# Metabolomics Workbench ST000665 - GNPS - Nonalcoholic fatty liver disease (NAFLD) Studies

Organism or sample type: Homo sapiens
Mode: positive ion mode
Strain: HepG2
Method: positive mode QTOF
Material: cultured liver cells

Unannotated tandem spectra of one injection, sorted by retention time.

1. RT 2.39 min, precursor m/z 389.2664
m/z (Th)	389.2679	372.2933	371.0550	348.2557	348.1855	347.2412	329.2328	329.0057	308.2971	195.0365	152.9921	149.0228	134.9775	116.9678	114.9515
norm. int.	2377	242	1995	272	180	150	690	160	264	10000	184	209	386	3181	103

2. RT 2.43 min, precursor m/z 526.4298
m/z (Th)	526.4291	524.7346	524.6887	509.4052	508.3988	508.3666	466.3415	465.2434	449.3014	411.2608	406.1856	365.1375	343.3140	341.3054	327.2328	327.2021	260.1186	258.1183	221.1433	186.0801	185.0764	184.0726	166.0738	166.0631	133.0864	127.0044	125.0046	105.1118	104.1087	87.1020	86.0961
norm. int.	6322	408	1495	737	401	5743	641	1024	503	481	957	453	1209	1042	429	2652	622	715	529	3927	4841	10000	612	524	968	435	663	952	2704	554	594

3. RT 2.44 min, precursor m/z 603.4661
m/z (Th)	603.4672	339.2221	321.2115
norm. int.	4963	1830	10000

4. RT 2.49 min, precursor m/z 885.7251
m/z (Th)	885.7234	603.4671	339.2212	321.2113
norm. int.	2179	10000	995	4761

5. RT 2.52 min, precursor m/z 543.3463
m/z (Th)	543.3471	541.6218	539.1949	513.8129	506.3847	506.3626	506.2958	503.2634	503.2373	484.3241	483.2133	483.1916	482.2298	478.2137	477.2386	459.2177	447.2959	447.2216	441.1785	419.2702	402.2712	401.7658	373.1909	358.0294	341.3085	323.2239	316.9518	240.0999	238.9883	195.0413	192.9565	184.0746	136.9309	124.9999	104.1075	86.0985
norm. int.	10000	307	111	529	81	1145	337	265	188	79	158	385	79	131	301	847	101	190	75	98	362	108	116	68	468	215	139	182	74	100	100	285	77	87	861	118

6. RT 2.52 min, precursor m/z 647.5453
m/z (Th)	630.4233	630.3649	623.5128	612.3878	612.3738	605.5388	605.5215	605.5029	605.4824	587.5382	587.4902	587.2599	587.1719	507.3522	506.3985	506.3898	506.3498	488.3718	464.3318	459.2426	439.3497	439.3329	397.2838	365.2761	365.2588	339.2263	323.2431	322.2896	321.2174	305.2343	303.2067	184.0738	173.0888
norm. int.	418	167	415	329	412	327	246	632	246	161	10000	161	323	225	150	300	449	147	287	143	1324	174	199	472	1058	184	2102	179	119	8003	290	384	263

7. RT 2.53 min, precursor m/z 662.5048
m/z (Th)	662.5004	660.3019	644.3550	638.1864	621.4177	604.5148	604.4705	603.4671	585.3154	546.4019	541.2421	521.3950	521.3198	521.2830	521.2652	520.7731	503.3720	496.3308	489.7404	479.3703	478.3249	459.2204	398.2554	380.2492	379.0408	353.9035	341.3192	340.2332	340.2234	339.2186	339.1808	322.2143	321.2097	184.0725
norm. int.	3528	118	116	116	343	113	2676	1769	148	107	264	575	137	461	105	366	411	102	101	100	134	323	488	7485	223	115	197	141	169	1603	197	1376	10000	1222

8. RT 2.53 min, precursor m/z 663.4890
m/z (Th)	663.4857	603.4659	522.3230	381.2324	339.2203	322.2137	321.2107
norm. int.	911	8384	195	908	1935	106	10000

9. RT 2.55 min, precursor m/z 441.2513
m/z (Th)	381.2332	339.2227	321.2119
norm. int.	1531	1525	10000

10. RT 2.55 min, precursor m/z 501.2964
m/z (Th)	501.3007	479.7884	477.2279	470.7842	470.7641	459.2221	441.2903	441.2621	403.1978	381.2319	364.9747	346.9620	341.3055	339.2235	323.2177	321.2116	308.9526	290.9352	272.9234	234.9063	210.9676	192.9544	136.9320	62.0612
norm. int.	5688	413	1088	139	262	1956	157	604	118	2773	142	405	581	1475	245	10000	112	643	103	122	240	196	213	184

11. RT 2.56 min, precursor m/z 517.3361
m/z (Th)	517.3398	461.2634	459.2865	458.2676	457.3372	341.3204	341.3069	235.0787	232.9854	218.0651	218.0501	217.0197	195.0713	195.0366	194.0504	177.0263	134.9788	116.9695	59.0634
norm. int.	6758	952	6143	709	295	102	433	8999	168	122	305	163	116	10000	269	970	220	1534	159

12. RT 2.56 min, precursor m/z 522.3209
m/z (Th)	522.3266	520.2689	506.3596	505.3320	504.3447	500.8052	491.7995	478.2287	477.2331	462.2386	461.2132	460.2250	459.2210	433.3102	420.1904	403.1970	358.6665	341.3054	341.2420	328.3254	328.2473	323.2280	322.2157	321.2151	258.1120	240.0983	238.9993	195.0347	192.9601	184.0730	174.9494	136.9310	125.0001	116.9697	104.1088	86.0974
norm. int.	10000	287	1077	141	646	2551	3235	447	2174	2064	236	135	4631	164	446	374	238	286	349	305	342	293	730	211	202	171	663	474	573	6323	146	693	244	204	572	220

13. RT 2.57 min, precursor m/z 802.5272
m/z (Th)	802.5308	799.9633	784.4994	742.3083	741.4672	661.4006	546.3608	538.2838	520.2720	489.7414	477.2310	464.2494	459.2187	184.0698
norm. int.	10000	85	241	191	4680	193	129	284	7231	166	1046	137	3159	80

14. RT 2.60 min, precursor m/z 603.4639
m/z (Th)	603.4677	560.3027	462.3295	339.2215	321.2115
norm. int.	6431	107	100	1637	10000

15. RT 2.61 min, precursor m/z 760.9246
m/z (Th)	760.9323	730.4197	701.5134	701.4577	701.4230	700.4186	699.8753	583.4628	520.2717	504.3097	371.2180	353.2901	300.2839	184.0731	125.0007	86.1032
norm. int.	10000	5052	669	1538	2408	602	1804	549	519	170	1314	427	131	7589	254	586

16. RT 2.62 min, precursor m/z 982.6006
m/z (Th)	982.6029	964.5704	964.5362	964.4760	964.4124	947.5641	923.6754	923.6581	922.6836	922.6515	922.6129	922.4479	922.3986	921.9357	879.4769	755.3292	712.2754	700.4756	699.5057	652.4921	652.3409	651.4918	651.4651	547.3854	546.3573	504.3192	482.3212	464.3234	464.3093	355.0710	345.3228	344.3168	341.3023	321.2097	313.2068	295.1935
norm. int.	3389	395	197	451	338	335	386	1353	2235	552	552	773	221	221	431	200	291	769	192	10000	1090	6284	394	340	510	245	1497	411	411	274	405	1129	688	717	466	406

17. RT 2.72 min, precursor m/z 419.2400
m/z (Th)	419.2390	377.2347	360.2419	360.2207	359.2264	358.0877	297.1640	221.1330	195.1193	193.1007	149.0243	117.0701	115.0517	91.0546
norm. int.	1187	332	142	119	10000	186	187	214	159	139	191	1487	125	179

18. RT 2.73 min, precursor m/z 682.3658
m/z (Th)	682.3648	680.2493	680.2293	659.3193	659.2769	637.3084	635.2464	622.0471	581.2482	563.2638	541.3958	525.1795	393.0829	337.0252	313.2800	184.0723
norm. int.	10000	66	55	141	186	2031	64	74	1185	80	64	301	67	122	67	65

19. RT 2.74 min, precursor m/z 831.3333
m/z (Th)	831.3356	813.5323	813.5053	795.5132	777.4943	771.4889	195.0358	134.9789	116.9676
norm. int.	9087	207	151	243	137	141	10000	103	630

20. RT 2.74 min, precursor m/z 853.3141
m/z (Th)	853.3147	659.2877	217.0186	184.0734
norm. int.	10000	7100	3179	117

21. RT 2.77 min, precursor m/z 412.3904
m/z (Th)	412.3911	395.3588	395.3426	395.3021	395.2748	395.2355	394.3366	394.3057	377.3456	377.2406	371.2337	371.1984	370.2928	362.1959	354.2658	354.2460	353.2685	352.2269	352.0519	351.2156	311.2019	293.2341	293.0056	250.9972	232.9831	218.0213	217.0191	151.1116	151.0266	150.0273	149.0236	146.8806	135.1162	100.1126	83.0854	59.0620
norm. int.	10000	388	147	354	449	293	198	215	135	169	318	167	209	124	294	204	2920	1449	228	228	153	327	587	316	450	7148	6377	149	160	330	376	168	126	1992	186	6304

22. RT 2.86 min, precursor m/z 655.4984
m/z (Th)	655.4987	638.3072	637.3298	582.2457	581.2477	526.1954	526.1792	525.1817	393.0889	365.2379	347.2267	346.1271	337.0304
norm. int.	4578	4666	206	1820	354	159	289	131	227	476	10000	122	120

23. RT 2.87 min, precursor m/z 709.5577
m/z (Th)	700.9339	649.5223	427.0127	403.2491	379.2830	378.0970	353.2563
norm. int.	107	111	179	113	6675	133	10000

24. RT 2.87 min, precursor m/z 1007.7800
m/z (Th)	887.4733	725.5409	725.4820	699.5433	699.4934	699.4695	677.5375	677.5161	677.4938	677.4229	651.4874	651.4542	651.3290	625.4803
norm. int.	1313	297	2078	875	2477	583	574	574	10000	1148	2672	2672	1125	1103

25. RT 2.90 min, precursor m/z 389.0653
m/z (Th)	389.0681	371.0564	329.0083	195.0364	152.9882	134.9790	116.9679
norm. int.	776	1934	150	10000	206	481	2964

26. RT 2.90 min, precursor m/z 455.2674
m/z (Th)	455.2689	413.2526	395.2494	393.9991	354.2454	353.2395	339.2234	336.2274	335.2270	321.2102	261.1161	195.0351
norm. int.	3491	168	3359	143	214	1766	872	234	10000	4453	125	173

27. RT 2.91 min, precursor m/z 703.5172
m/z (Th)	703.5238	701.2762	643.5020	562.4191	509.3846	509.3574	407.2648	407.2419	395.2715	395.2559	395.0799	365.2424	348.2336	347.2266	339.2299	336.2317	335.2258	321.2129	184.0932	184.0756	116.9660
norm. int.	10000	196	2600	88	500	167	224	317	55	367	110	494	103	4893	170	102	592	1927	75	342	80

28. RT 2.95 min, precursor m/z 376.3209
m/z (Th)	359.3077	358.1878	353.2320	341.2985	340.3096	339.2868	335.2489	335.2331	335.2147	285.2700	284.2753	283.2606	267.2597	266.2599	265.2541	256.9735	249.2486	248.2467	247.2455	163.1449	150.1349	149.1330	136.1208	135.1169	124.1218	123.1103	122.1068	121.1042	111.1181	97.1013	96.0907	95.0931	95.0836	83.0853	81.0700	67.0570
norm. int.	10000	392	519	8803	255	490	348	433	411	846	524	291	5286	1453	1554	277	1869	835	1330	265	317	295	613	711	280	326	619	556	455	323	406	488	260	436	457	533

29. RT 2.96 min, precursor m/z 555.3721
m/z (Th)	555.3743	538.4529	538.1443	520.1313	497.2838	497.2601	495.2253	495.2080	451.2354	441.2131	434.3409	434.3087	372.1037	371.1053	361.2686	356.0719	355.0674	342.0087	298.0902	297.0908	286.0072	282.0584	281.0609	281.0482	268.0042	266.9968	225.0409	224.0675	223.0831	223.0647	208.0331	207.0474	207.0323	126.0386	122.0718	73.0502
norm. int.	10000	117	411	346	883	197	169	366	215	213	158	2942	2113	1205	144	2489	1250	140	218	349	171	191	233	148	518	723	114	454	113	467	274	109	328	304	2480	130

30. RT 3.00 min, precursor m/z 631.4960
m/z (Th)	631.4930	614.4509	614.3861	613.3668	613.3214	571.3318	571.3056	571.2788	571.1991	546.3530	529.2766	528.3726	513.2750	490.3706	437.3661	437.3263	437.2666	437.1867	437.1787	379.2810	353.2375	335.2270	335.1953	335.0042	328.2166	253.0890	195.0348
norm. int.	8242	350	210	140	280	608	338	135	1216	154	260	195	534	250	177	118	177	276	118	165	2206	10000	432	104	102	779	1093

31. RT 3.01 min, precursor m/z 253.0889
m/z (Th)	253.0906	195.0371	152.9894	134.9788	116.9682	114.9533	88.9370	59.0627
norm. int.	698	10000	235	564	7109	229	371	3701

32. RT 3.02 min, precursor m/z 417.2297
m/z (Th)	417.2290	382.3141	381.3248	364.3131	357.2734	357.1227	353.2340	296.9981	223.1347	217.0170	195.0365	60.0671	59.0660	59.0601
norm. int.	10000	731	912	356	706	529	175	2173	558	275	652	217	215	72

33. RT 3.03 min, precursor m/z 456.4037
m/z (Th)	456.4082	421.0655	396.2773	396.2492	395.2715	395.2533	356.9720	354.2453	353.2354	344.9376	340.2263	340.2097	339.2260	339.1399	336.2296	336.1821	335.2279	335.1439	322.2496	322.2130	321.2099	149.0216	100.1125	83.0841	55.0565
norm. int.	3818	313	532	1958	152	228	288	1549	574	213	668	141	632	281	10000	210	2175	140	206	6113	1774	349	7056	450	142

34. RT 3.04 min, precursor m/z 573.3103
m/z (Th)	573.3125	555.3535	513.2773	379.2805	238.9974	235.0301	217.0183	195.0363	116.9673
norm. int.	3665	205	148	2257	168	133	10000	1148	119

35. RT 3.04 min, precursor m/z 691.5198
m/z (Th)	691.5136	631.5151	631.4951	529.2543	408.2943	395.2519	395.2409	395.0751	379.2909	353.2466	347.2160	339.2166	335.2744	335.2228	335.1237	321.2121	217.0198	217.0098	184.0699
norm. int.	10000	659	637	343	181	237	445	119	814	393	111	440	55	2302	909	2124	242	88	405

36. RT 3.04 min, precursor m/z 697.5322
m/z (Th)	697.5325	679.4364	637.3057	556.4266	379.2844	353.2300	341.3593	341.2415
norm. int.	2087	275	532	497	821	792	584	10000

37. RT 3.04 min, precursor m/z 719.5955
m/z (Th)	719.6000	701.4861	525.3830	411.0509	385.2413	379.2950	374.3253	373.2488	363.3078	363.0710	362.3331	358.3119	357.2948	184.0795
norm. int.	1119	621	119	740	2456	102	303	403	10000	298	199	197	197	212

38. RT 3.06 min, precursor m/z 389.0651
m/z (Th)	389.0660	371.0555	329.0054	195.0363	152.9886	134.9787	116.9681
norm. int.	597	1901	108	10000	168	392	2915

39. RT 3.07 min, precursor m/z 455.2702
m/z (Th)	414.2714	397.3312	395.2464	395.0653	353.2373	339.2798	339.2502	339.2253	336.2267	335.2262	335.0386	334.1575	321.2105	261.1111	195.0355
norm. int.	142	119	3357	142	1437	128	103	818	420	10000	138	120	5024	444	170

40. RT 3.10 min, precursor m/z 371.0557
m/z (Th)	371.0544	355.0876	355.0702	329.2576	329.0097	311.0045	295.0066	293.0024	268.9657	268.9448	268.2627	267.0046	195.0352	184.8517	177.1160	134.9825	118.9862	116.9669	114.9566	88.9368	59.0620
norm. int.	9639	1041	594	286	1697	2505	406	202	1146	194	1421	645	10000	322	420	825	430	4802	169	361	1489
